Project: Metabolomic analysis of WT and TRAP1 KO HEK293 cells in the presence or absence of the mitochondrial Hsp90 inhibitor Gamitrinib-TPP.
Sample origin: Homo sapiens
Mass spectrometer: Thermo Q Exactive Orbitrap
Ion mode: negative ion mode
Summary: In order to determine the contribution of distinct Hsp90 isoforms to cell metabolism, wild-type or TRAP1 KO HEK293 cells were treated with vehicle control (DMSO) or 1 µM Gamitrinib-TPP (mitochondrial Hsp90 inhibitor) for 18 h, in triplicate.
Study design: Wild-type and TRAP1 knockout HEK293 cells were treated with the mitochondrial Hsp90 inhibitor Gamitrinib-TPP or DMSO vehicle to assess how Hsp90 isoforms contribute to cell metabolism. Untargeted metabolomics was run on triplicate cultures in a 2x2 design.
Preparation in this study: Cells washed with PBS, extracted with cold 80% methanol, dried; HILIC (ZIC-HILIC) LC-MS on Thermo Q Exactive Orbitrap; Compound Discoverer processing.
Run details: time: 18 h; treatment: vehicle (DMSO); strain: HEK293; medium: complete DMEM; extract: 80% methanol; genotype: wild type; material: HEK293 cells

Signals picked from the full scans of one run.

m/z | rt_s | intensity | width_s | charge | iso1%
283.041 | 492 | 1.3e5 | 15 | - | -
211.020 | 492 | 8.5e4 | 21 | - | -
359.027 | 492 | 4.5e4 | 15 | - | -
291.057 | 492 | 3.6e4 | 9 | - | -
126.998 | 492 | 3.2e4 | 10 | - | -
159.030 | 492 | 2.8e4 | 22 | - | -
215.129 | 492 | 2.8e4 | 114 | - | -
425.053 | 492 | 2.7e4 | 12 | - | -
175.042 | 492 | 2.6e4 | 5 | - | -
253.031 | 494 | 1.8e5 | 22 | - | -
146.983 | 494 | 1.4e5 | 19 | - | -
89.029 | 494 | 1.3e5 | 9 | - | -
313.039 | 494 | 9.9e4 | 23 | - | -
133.031 | 494 | 9.4e4 | 18 | - | -
138.031 | 494 | 6.2e4 | 71 | - | -
148.980 | 494 | 5.6e4 | 15 | - | -
395.042 | 494 | 4.8e4 | 12 | - | -
411.019 | 494 | 3.2e4 | 21 | - | -
186.042 | 494 | 3.1e4 | 15 | - | -
455.063 | 494 | 2.6e4 | 10 | - | -
89.003 | 495 | 2.6e5 | 13 | - | -
89.028 | 495 | 2.3e5 | 8 | - | -
174.002 | 495 | 2.0e5 | 14 | - | -
129.017 | 495 | 1.9e5 | 9 | - | -
125.001 | 495 | 6.8e4 | 18 | - | -
274.112 | 495 | 3.3e4 | 10 | - | -
94.972 | 496 | 1.8e5 | 282 | - | -
329.017 | 496 | 5.8e4 | 25 | - | -
140.010 | 496 | 3.2e4 | 25 | - | -
103.040 | 498 | 2.9e5 | 70 | 1 | 6
194.906 | 498 | 9.1e4 | 46 | - | -
142.025 | 498 | 4.7e4 | 13 | - | -
162.023 | 498 | 3.0e4 | 10 | - | -
233.979 | 498 | 2.8e4 | 20 | - | -
146.046 | 499 | 1.7e5 | 16 | - | -
368.977 | 499 | 3.8e4 | 21 | - | -
477.045 | 499 | 2.7e4 | 13 | - | -
119.947 | 500 | 9.8e4 | 23 | - | -
232.925 | 500 | 6.4e4 | 29 | - | -
320.997 | 500 | 5.0e4 | 35 | - | -
143.991 | 501 | 4.6e5 | 21 | - | -
387.027 | 501 | 1.5e5 | 25 | - | -
365.032 | 501 | 1.2e5 | 20 | 1 | 25
101.981 | 501 | 8.3e4 | 18 | - | -
146.082 | 501 | 7.2e4 | 16 | - | -
141.012 | 501 | 7.1e4 | 17 | - | -
463.012 | 501 | 6.6e4 | 21 | - | -
403.000 | 501 | 3.5e4 | 27 | - | -
234.976 | 501 | 3.3e4 | 23 | - | -
225.995 | 501 | 3.2e4 | 18 | - | -
426.961 | 501 | 2.7e4 | 13 | - | -
263.013 | 503 | 1.4e5 | 29 | - | -
124.004 | 503 | 9.9e4 | 17 | - | -
328.985 | 503 | 9.1e4 | 30 | - | -
447.035 | 503 | 8.5e4 | 16 | 1 | 26
410.988 | 503 | 4.5e4 | 25 | - | -
529.038 | 503 | 4.0e4 | 9 | - | -
545.015 | 503 | 3.3e4 | 17 | - | -
305.023 | 504 | 2.4e5 | 29 | 1 | 11
283.029 | 504 | 2.2e5 | 21 | 1 | 17
381.009 | 504 | 9.4e4 | 22 | - | -
236.992 | 504 | 8.7e4 | 31 | - | -
209.004 | 504 | 4.7e4 | 21 | - | -
344.958 | 504 | 4.1e4 | 27 | - | -
336.964 | 504 | 3.8e4 | 22 | - | -
427.019 | 504 | 3.2e4 | 21 | - | -
338.999 | 504 | 2.9e4 | 13 | - | -
223.020 | 505 | 4.7e5 | 174 | - | -
299.006 | 505 | 1.6e5 | 20 | - | -
105.019 | 505 | 1.3e5 | 12 | - | -
345.016 | 505 | 9.0e4 | 30 | - | -
469.029 | 505 | 4.7e4 | 23 | - | -
360.990 | 505 | 3.4e4 | 25 | - | -
238.995 | 505 | 3.2e4 | 20 | - | -
400.999 | 505 | 2.6e4 | 13 | - | -
135.045 | 507 | 1.1e5 | 11 | - | -
236.004 | 507 | 4.1e4 | 10 | - | -
89.003 | 507 | 4.0e4 | 14 | - | -
142.025 | 507 | 3.9e4 | 14 | - | -
191.104 | 507 | 3.5e4 | 14 | - | -
176.981 | 507 | 3.4e4 | 24 | - | -
137.991 | 507 | 3.4e4 | 21 | - | -
235.954 | 508 | 1.5e5 | 23 | - | -
214.022 | 508 | 6.5e4 | 15 | - | -
235.039 | 508 | 3.2e4 | 12 | - | -
119.031 | 508 | 2.9e4 | 431 | - | -
251.125 | 508 | 2.8e4 | 12 | - | -
201.049 | 509 | 1.8e5 | 9 | - | -
174.030 | 509 | 7.1e4 | 9 | - | -
152.029 | 509 | 6.1e4 | 18 | - | -
302.948 | 509 | 3.4e4 | 21 | - | -
192.959 | 509 | 2.6e4 | 22 | - | -
152.002 | 511 | 6.6e4 | 17 | - | -
340.086 | 511 | 5.7e4 | 12 | - | -
422.090 | 511 | 4.9e4 | 9 | - | -
255.133 | 511 | 4.8e4 | 8 | - | -
356.064 | 511 | 3.9e4 | 12 | - | -
362.081 | 511 | 3.6e4 | 9 | - | -
214.049 | 511 | 3.5e4 | 15 | - | -
438.067 | 511 | 2.9e4 | 9 | - | -
504.093 | 511 | 2.6e4 | 8 | - | -
280.078 | 512 | 9.6e4 | 11 | - | -
116.067 | 512 | 8.7e4 | 8 | - | -
199.034 | 512 | 6.5e4 | 8 | - | -
253.117 | 512 | 4.5e4 | 9 | - | -
196.059 | 513 | 3.2e5 | 19 | 1 | 8
212.060 | 513 | 7.9e4 | 16 | - | -
156.067 | 513 | 6.1e4 | 11 | - | -
338.071 | 513 | 4.6e4 | 14 | - | -
116.066 | 513 | 3.9e4 | 9 | - | -
172.015 | 513 | 3.9e4 | 11 | - | -
202.030 | 513 | 3.7e4 | 19 | - | -
420.074 | 513 | 3.3e4 | 11 | - | -
354.048 | 513 | 2.8e4 | 10 | - | -
267.096 | 514 | 1.2e5 | 10 | - | -
187.038 | 514 | 1.0e5 | 17 | - | -
135.045 | 514 | 9.9e4 | 9 | - | -
278.062 | 514 | 8.7e4 | 11 | - | -
256.068 | 514 | 7.3e4 | 19 | - | -
214.057 | 514 | 3.3e4 | 10 | - | -
360.065 | 514 | 2.8e4 | 5 | - | -
111.020 | 516 | 3.7e5 | 85 | - | -
217.083 | 516 | 2.4e5 | 15 | 1 | 12
141.030 | 516 | 1.7e5 | 33 | - | -
274.061 | 516 | 4.3e4 | 15 | - | -
115.059 | 517 | 4.2e5 | 6 | - | -
265.081 | 517 | 1.3e5 | 12 | - | -
117.069 | 517 | 5.8e4 | 14 | - | -
189.035 | 517 | 2.9e4 | 23 | - | -
116.076 | 518 | 1.3e5 | 15 | - | -
211.082 | 518 | 1.2e5 | 19 | - | -
124.004 | 518 | 1.0e5 | 14 | - | -
280.069 | 518 | 5.2e4 | 5 | - | -
96.988 | 518 | 3.0e4 | 32 | - | -
212.033 | 518 | 2.8e4 | 11 | - | -
105.019 | 519 | 1.8e5 | 30 | - | -
127.999 | 519 | 1.6e5 | 12 | - | -
443.066 | 519 | 1.4e5 | 15 | 1 | 21
128.027 | 519 | 1.3e5 | 10 | - | -
247.994 | 519 | 4.8e4 | 21 | - | -
116.077 | 519 | 4.4e4 | 16 | - | -
119.039 | 519 | 3.0e4 | 28 | - | -
136.007 | 519 | 2.9e4 | 187 | - | -
201.968 | 519 | 2.9e4 | 11 | - | -
280.104 | 521 | 4.1e5 | 11 | 1 | 11
292.042 | 521 | 3.7e5 | 23 | - | -
226.012 | 521 | 1.4e5 | 19 | - | -
135.045 | 521 | 1.2e5 | 19 | - | -
196.023 | 521 | 1.2e5 | 23 | - | -
128.045 | 521 | 9.9e4 | 11 | - | -
128.072 | 521 | 7.7e4 | 7 | - | -
128.025 | 521 | 7.7e4 | 12 | - | -
210.043 | 521 | 7.0e4 | 10 | - | -
164.012 | 521 | 6.3e4 | 12 | - | -
377.037 | 521 | 6.1e4 | 10 | - | -
663.118 | 521 | 5.5e4 | 11 | - | -
490.093 | 521 | 4.1e4 | 10 | - | -
364.038 | 521 | 3.9e4 | 9 | - | -
116.080 | 521 | 3.8e4 | 12 | - | -
506.070 | 521 | 3.8e4 | 9 | - | -
191.031 | 521 | 3.7e4 | 7 | - | -
152.065 | 521 | 3.4e4 | 20 | - | -
122.033 | 521 | 3.2e4 | 119 | - | -
89.003 | 521 | 2.7e4 | 15 | - | -
347.084 | 521 | 2.7e4 | 15 | - | -
519.051 | 521 | 2.6e4 | 14 | - | -
430.084 | 522 | 4.2e5 | 10 | 1 | 23
129.032 | 522 | 2.7e5 | 15 | - | -
581.112 | 522 | 1.4e5 | 9 | 1 | 23
301.042 | 522 | 1.1e5 | 15 | - | -
446.059 | 522 | 9.9e4 | 9 | - | -
355.046 | 522 | 7.5e4 | 11 | - | -
339.068 | 522 | 6.5e4 | 11 | - | -
337.019 | 522 | 5.7e4 | 12 | - | -
227.961 | 522 | 5.5e4 | 14 | - | -
452.067 | 522 | 4.0e4 | 7 | - | -
594.093 | 522 | 3.9e4 | 12 | - | -
424.068 | 522 | 3.4e4 | 9 | - | -
325.089 | 522 | 3.3e4 | 10 | - | -
102.031 | 522 | 3.2e4 | 22 | - | -
103.004 | 522 | 2.6e4 | 27 | - | -
144.981 | 522 | 2.5e4 | 36 | - | -
361.063 | 523 | 3.6e5 | 14 | 1 | 18
295.034 | 523 | 2.0e5 | 11 | - | -
421.072 | 523 | 5.7e4 | 14 | - | -
272.045 | 523 | 5.3e4 | 16 | - | -
142.026 | 523 | 4.6e4 | 12 | - | -
176.056 | 523 | 4.4e4 | 11 | - | -
528.061 | 523 | 3.9e4 | 9 | - | -
732.142 | 523 | 3.7e4 | 7 | - | -
168.078 | 523 | 3.4e4 | 10 | - | -
408.090 | 523 | 3.4e4 | 9 | - | -
390.019 | 523 | 3.3e4 | 19 | - | -
114.936 | 523 | 2.6e4 | 27 | - | -
111.020 | 524 | 4.7e5 | 118 | - | -
512.088 | 524 | 1.3e5 | 11 | - | -
286.025 | 524 | 1.2e5 | 19 | - | -
270.047 | 524 | 1.2e5 | 19 | - | -
187.991 | 524 | 1.1e5 | 23 | - | -
383.045 | 524 | 9.0e4 | 14 | - | -
437.049 | 524 | 5.7e4 | 12 | - | -
525.069 | 524 | 5.6e4 | 16 | - | -
308.015 | 524 | 5.0e4 | 21 | - | -
293.045 | 524 | 4.9e4 | 21 | - | -
597.086 | 524 | 4.4e4 | 7 | - | -
459.040 | 524 | 4.3e4 | 14 | - | -
327.997 | 524 | 4.0e4 | 11 | - | -
465.048 | 524 | 3.7e4 | 16 | - | -
399.019 | 524 | 3.1e4 | 15 | - | -
339.123 | 524 | 2.7e4 | 10 | - | -
97.004 | 524 | 2.6e4 | 14 | - | -
128.039 | 526 | 3.7e5 | 15 | 1 | 17
232.020 | 526 | 1.7e5 | 23 | - | -
131.010 | 526 | 3.2e4 | 14 | - | -
168.067 | 526 | 2.9e4 | 75 | - | -
267.997 | 526 | 2.6e4 | 14 | - | -
150.017 | 527 | 3.5e5 | 24 | - | -
314.024 | 527 | 1.1e5 | 24 | - | -
208.029 | 527 | 9.9e4 | 14 | - | -
368.028 | 527 | 5.9e4 | 24 | - | -
91.030 | 527 | 5.8e4 | 50 | - | -
352.050 | 527 | 5.7e4 | 23 | - | -
82.030 | 527 | 5.1e4 | 43 | - | -
203.030 | 527 | 2.8e4 | 104 | - | -
224.023 | 528 | 1.3e5 | 23 | - | -
456.048 | 528 | 4.7e4 | 25 | - | -
136.052 | 528 | 3.2e4 | 78 | - | -
156.912 | 528 | 2.9e4 | 15 | - | -
100.991 | 528 | 2.6e4 | 49 | - | -
374.045 | 529 | 1.4e5 | 24 | - | -
140.986 | 529 | 1.2e5 | 144 | - | -
139.051 | 529 | 6.4e4 | 27 | - | -
212.018 | 529 | 5.5e4 | 24 | - | -
272.013 | 529 | 4.8e4 | 13 | - | -
303.000 | 529 | 4.7e4 | 15 | - | -
329.997 | 529 | 4.0e4 | 15 | - | -
450.030 | 529 | 3.9e4 | 15 | - | -
278.026 | 529 | 3.4e4 | 11 | - | -
112.023 | 529 | 3.0e4 | 36 | - | -
173.046 | 529 | 2.9e4 | 82 | - | -
292.029 | 529 | 2.9e4 | 20 | - | -
185.994 | 531 | 3.0e5 | 24 | - | -
396.027 | 531 | 4.3e4 | 25 | - | -
142.975 | 531 | 4.1e4 | 85 | - | -
253.050 | 531 | 3.5e4 | 17 | - | -
303.997 | 531 | 3.1e4 | 14 | - | -
434.053 | 532 | 3.8e4 | 17 | - | -
91.004 | 532 | 2.7e4 | 14 | - | -
336.899 | 533 | 3.0e4 | 12 | - | -
308.099 | 535 | 3.9e5 | 12 | 1 | 11
297.071 | 535 | 1.5e5 | 10 | - | -
115.007 | 535 | 3.0e4 | 36 | - | -
126.905 | 536 | 2.8e5 | 28 | - | -
368.977 | 536 | 2.6e4 | 13 | - | -
144.030 | 537 | 1.9e5 | 28 | - | -
141.012 | 537 | 7.7e4 | 53 | - | -
269.076 | 537 | 2.7e4 | 10 | - | -
185.057 | 539 | 3.4e4 | 26 | - | -
119.947 | 539 | 2.6e4 | 9 | - | -
187.072 | 540 | 3.3e5 | 18 | 1 | 9
427.019 | 540 | 3.2e4 | 19 | - | -
180.034 | 541 | 1.3e5 | 18 | - | -
545.014 | 541 | 3.7e4 | 10 | - | -
192.959 | 541 | 3.3e4 | 71 | - | -
141.025 | 541 | 3.2e4 | 36 | - | -
176.981 | 541 | 3.1e4 | 61 | - | -
148.015 | 541 | 3.1e4 | 29 | - | -
291.008 | 541 | 2.7e4 | 23 | - | -
168.031 | 541 | 2.6e4 | 17 | - | -
180.060 | 542 | 7.1e4 | 8 | - | -
250.031 | 542 | 5.5e4 | 18 | - | -
285.026 | 542 | 3.8e4 | 79 | - | -
304.035 | 542 | 3.0e4 | 15 | - | -
332.034 | 542 | 2.7e4 | 18 | - | -
71.014 | 544 | 1.2e5 | 24 | - | -
145.999 | 544 | 4.5e4 | 19 | - | -
118.030 | 544 | 2.9e4 | 110 | - | -
133.052 | 544 | 2.7e4 | 13 | - | -
203.023 | 545 | 2.1e5 | 195 | - | -
216.036 | 545 | 1.3e5 | 25 | 1 | 14
392.055 | 545 | 4.0e4 | 19 | - | -
220.996 | 545 | 3.2e4 | 70 | - | -
183.027 | 545 | 2.7e4 | 15 | - | -
146.082 | 546 | 1.9e5 | 15 | - | -
168.028 | 546 | 9.7e4 | 19 | - | -
153.017 | 546 | 7.5e4 | 21 | - | -
117.039 | 546 | 4.6e4 | 18 | - | -
343.062 | 546 | 3.1e4 | 21 | - | -
143.035 | 547 | 2.1e5 | 27 | - | -
310.052 | 547 | 1.0e5 | 16 | - | -
204.004 | 547 | 9.4e4 | 18 | - | -
261.059 | 547 | 6.5e4 | 23 | - | -
282.034 | 547 | 4.1e4 | 23 | - | -
201.113 | 547 | 4.1e4 | 56 | - | -
426.063 | 547 | 2.9e4 | 15 | - | -
225.062 | 547 | 2.6e4 | 27 | - | -
220.119 | 549 | 4.5e5 | 15 | 1 | 11
74.025 | 549 | 4.0e5 | 19 | - | -
242.052 | 549 | 3.4e5 | 23 | 1 | 9
315.081 | 549 | 2.0e5 | 11 | 1 | 10
231.024 | 549 | 2.0e5 | 16 | - | -
202.026 | 549 | 1.6e5 | 191 | - | -
203.067 | 549 | 9.7e4 | 14 | - | -
104.035 | 549 | 9.3e4 | 18 | - | -
147.043 | 549 | 8.2e4 | 15 | - | -
367.105 | 549 | 5.8e4 | 15 | - | -
180.073 | 549 | 5.5e4 | 16 | - | -
149.045 | 549 | 5.1e4 | 28 | - | -
302.122 | 549 | 4.7e4 | 14 | - | -
431.105 | 549 | 4.3e4 | 12 | - | -
293.099 | 549 | 4.2e4 | 9 | - | -
341.172 | 549 | 3.8e4 | 12 | - | -
70.030 | 549 | 3.4e4 | 19 | - | -
370.061 | 549 | 3.2e4 | 13 | - | -
155.010 | 549 | 3.2e4 | 11 | - | -
206.103 | 549 | 3.1e4 | 12 | - | -
324.044 | 549 | 2.8e4 | 20 | - | -
320.011 | 550 | 2.4e5 | 15 | 1 | 10
239.077 | 550 | 7.8e4 | 23 | - | -
278.125 | 550 | 6.9e4 | 12 | - | -
182.071 | 550 | 5.4e4 | 12 | - | -
404.082 | 550 | 4.3e4 | 18 | - | -
361.007 | 550 | 3.6e4 | 24 | - | -
320.028 | 550 | 3.4e4 | 16 | - | -
421.078 | 550 | 3.3e4 | 11 | - | -
206.002 | 550 | 3.0e4 | 18 | - | -
265.031 | 550 | 2.5e4 | 15 | - | -
156.042 | 550 | 2.5e4 | 98 | - | -
161.046 | 551 | 2.1e5 | 23 | - | -
349.102 | 551 | 1.4e5 | 10 | 1 | 18
202.049 | 551 | 7.4e4 | 19 | - | -
176.002 | 551 | 6.5e4 | 23 | - | -
322.078 | 551 | 5.7e4 | 19 | - | -
256.094 | 551 | 5.2e4 | 12 | - | -
84.045 | 551 | 4.5e4 | 12 | - | -
146.055 | 551 | 3.0e4 | 12 | - | -
423.175 | 551 | 2.7e4 | 11 | - | -
230.028 | 551 | 2.6e4 | 16 | - | -
344.073 | 552 | 3.0e5 | 18 | 1 | 15
360.130 | 552 | 2.6e5 | 14 | 1 | 15
383.123 | 552 | 2.1e5 | 11 | 1 | 25
238.025 | 552 | 9.7e4 | 16 | - | -
276.055 | 552 | 8.4e4 | 14 | - | -
163.040 | 552 | 6.9e4 | 25 | - | -
142.026 | 552 | 4.7e4 | 62 | - | -
399.096 | 552 | 4.3e4 | 10 | - | -
487.107 | 552 | 3.9e4 | 11 | - | -
382.029 | 552 | 3.9e4 | 20 | - | -
300.026 | 552 | 3.5e4 | 19 | - | -
284.052 | 554 | 1.5e5 | 19 | 1 | 13
405.105 | 554 | 1.2e5 | 12 | 1 | 19
426.076 | 554 | 8.9e4 | 19 | - | -
202.988 | 554 | 8.0e4 | 224 | - | -
354.032 | 554 | 6.6e4 | 15 | - | -
360.047 | 554 | 5.8e4 | 19 | - | -
248.054 | 554 | 5.4e4 | 15 | - | -
265.044 | 554 | 4.8e4 | 16 | - | -
338.056 | 554 | 4.7e4 | 16 | - | -
420.059 | 554 | 3.9e4 | 18 | - | -
240.022 | 554 | 2.8e4 | 16 | - | -
304.090 | 554 | 2.6e4 | 9 | - | -
159.030 | 554 | 2.5e4 | 67 | - | -
187.010 | 555 | 1.0e5 | 90 | - | -
278.044 | 555 | 9.5e4 | 18 | - | -
486.085 | 555 | 2.8e4 | 15 | - | -
448.058 | 556 | 5.7e4 | 21 | - | -
171.078 | 556 | 3.7e4 | 17 | - | -
148.044 | 556 | 3.7e4 | 8 | - | -
137.036 | 557 | 3.3e5 | 16 | - | -
124.991 | 557 | 1.6e5 | 19 | - | -
366.055 | 557 | 1.0e5 | 20 | - | -
114.031 | 557 | 6.7e4 | 21 | - | -
97.004 | 557 | 3.9e4 | 28 | - | -
155.010 | 557 | 2.9e4 | 28 | - | -
189.041 | 559 | 2.0e5 | 16 | - | -
174.993 | 559 | 7.1e4 | 68 | - | -
115.023 | 560 | 2.7e4 | 8 | - | -
239.040 | 561 | 1.0e5 | 17 | - | -
124.004 | 561 | 8.8e4 | 35 | - | -
209.934 | 561 | 6.8e4 | 33 | - | -
321.043 | 561 | 5.1e4 | 17 | - | -
202.029 | 561 | 3.4e4 | 13 | - | -
215.067 | 561 | 2.8e4 | 12 | - | -
155.046 | 563 | 2.2e5 | 19 | - | -
135.045 | 563 | 1.2e5 | 31 | - | -
174.962 | 563 | 4.5e4 | 52 | - | -
233.078 | 563 | 4.0e4 | 13 | - | -
195.906 | 563 | 2.9e4 | 25 | - | -
233.978 | 564 | 5.5e4 | 38 | - | -
230.103 | 564 | 2.7e4 | 14 | - | -
256.996 | 564 | 2.6e4 | 26 | - | -
175.072 | 565 | 3.2e4 | 12 | - | -
254.961 | 568 | 1.4e5 | 72 | - | -
143.991 | 568 | 1.3e5 | 38 | - | -
118.970 | 568 | 9.7e4 | 50 | - | -
284.030 | 568 | 4.8e4 | 80 | - | -
529.038 | 568 | 3.5e4 | 35 | - | -
314.928 | 568 | 3.2e4 | 37 | - | -
130.040 | 568 | 2.7e4 | 26 | - | -
192.034 | 569 | 2.2e5 | 17 | - | -
